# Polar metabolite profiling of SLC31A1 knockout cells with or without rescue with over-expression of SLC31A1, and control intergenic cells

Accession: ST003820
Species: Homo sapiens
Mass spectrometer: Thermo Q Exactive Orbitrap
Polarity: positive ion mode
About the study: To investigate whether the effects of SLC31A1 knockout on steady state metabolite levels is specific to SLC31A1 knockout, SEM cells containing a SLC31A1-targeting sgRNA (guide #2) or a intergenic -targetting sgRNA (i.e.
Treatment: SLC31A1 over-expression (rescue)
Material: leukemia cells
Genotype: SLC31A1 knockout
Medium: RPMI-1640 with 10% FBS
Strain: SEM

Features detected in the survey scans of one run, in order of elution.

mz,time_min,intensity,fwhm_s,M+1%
123.080,5.19,7.5e5,14,-
151.098,5.19,7.4e5,6,-
179.093,5.19,6.9e5,6,-
378.969,5.19,6.6e5,64,24
193.108,5.19,5.3e5,11,-
217.119,5.19,5.3e5,10,-
534.953,5.19,5.3e5,84,-
154.097,5.19,5.2e5,6,-
155.093,5.19,4.6e5,10,-
126.103,5.19,4.6e5,8,-
123.066,5.19,4.5e5,10,-
139.098,5.19,4.4e5,8,-
168.113,5.19,4.3e5,8,-
178.109,5.19,4.2e5,13,-
165.113,5.19,4.1e5,6,-
175.098,5.19,3.9e5,6,-
142.061,5.19,3.7e5,19,-
191.093,5.19,3.4e5,10,-
206.103,5.19,3.4e5,13,-
177.113,5.19,3.3e5,8,-
188.093,5.19,3.3e5,10,-
165.077,5.19,3.2e5,8,-
148.087,5.19,3.2e5,6,-
134.071,5.19,3.1e5,16,-
164.082,5.19,3.0e5,6,-
138.103,5.19,3.0e5,10,-
205.108,5.19,2.9e5,11,-
150.102,5.19,2.9e5,6,-
245.113,5.19,2.9e5,10,-
228.159,5.19,2.8e5,8,-
176.093,5.19,2.7e5,6,-
229.119,5.19,2.7e5,8,-
244.119,5.19,2.4e5,8,-
178.097,5.19,2.2e5,6,-
89.997,5.19,2.1e5,54,-
189.113,5.19,2.0e5,13,-
89.995,5.19,1.9e5,57,-
393.286,5.19,1.6e5,19,-
98.096,5.19,1.6e5,19,-
120.066,5.22,8.4e5,22,-
139.119,5.22,2.7e5,5,-
86.096,5.27,7.5e5,6,-
182.190,5.30,6.4e5,32,-
536.948,5.32,2.2e5,81,-
813.976,5.32,1.9e5,57,-
414.035,5.38,2.8e5,11,-
245.095,5.40,6.1e5,22,17
155.062,5.40,4.9e5,11,-
243.061,5.40,4.3e5,62,-
493.926,5.40,2.1e5,70,-
118.086,5.43,2.3e6,11,-
255.043,5.43,1.5e6,8,-
398.977,5.43,1.3e6,8,11
403.006,5.43,7.3e5,10,-
160.043,5.43,6.5e5,8,-
611.002,5.43,4.3e5,6,-
178.109,5.43,2.1e5,8,-
870.948,5.43,1.8e5,92,-
130.097,5.43,1.7e5,13,-
791.968,5.43,1.6e5,5,-
171.076,5.45,1.5e6,11,-
215.066,5.45,6.3e5,70,-
148.060,5.45,3.9e5,65,-
335.007,5.45,3.3e5,10,-
152.070,5.45,2.8e5,10,-
155.045,5.45,2.5e5,10,-
528.075,5.45,2.3e5,11,-
188.049,5.45,1.8e5,14,-
197.055,5.45,1.7e5,14,-
197.092,5.45,1.7e5,13,-
214.071,5.45,1.6e5,13,-
129.071,5.45,1.6e5,10,-
151.087,5.45,1.5e5,6,-
345.087,5.48,2.0e6,13,21
132.096,5.48,8.8e5,21,-
179.056,5.48,6.7e5,21,-
111.059,5.48,6.0e5,13,-
111.051,5.48,5.3e5,6,-
132.094,5.48,4.8e5,21,-
226.132,5.48,4.6e5,8,-
233.039,5.48,4.2e5,11,-
146.081,5.48,3.9e5,11,-
233.915,5.48,3.9e5,17,-
202.071,5.48,3.8e5,24,-
103.039,5.48,3.5e5,22,-
132.061,5.48,3.3e5,10,-
206.066,5.48,3.0e5,11,-
130.063,5.48,2.8e5,14,-
124.039,5.48,2.8e5,60,-
103.955,5.48,2.7e5,105,-
89.071,5.48,2.6e5,25,-
111.050,5.48,2.5e5,11,-
109.040,5.48,2.4e5,6,-
201.123,5.48,2.3e5,30,-
189.123,5.48,2.2e5,40,-
178.061,5.48,1.9e5,8,-
111.024,5.48,1.6e5,10,-
159.115,5.48,1.6e5,8,-
112.052,5.51,6.5e5,13,-
148.097,5.51,4.5e5,13,-
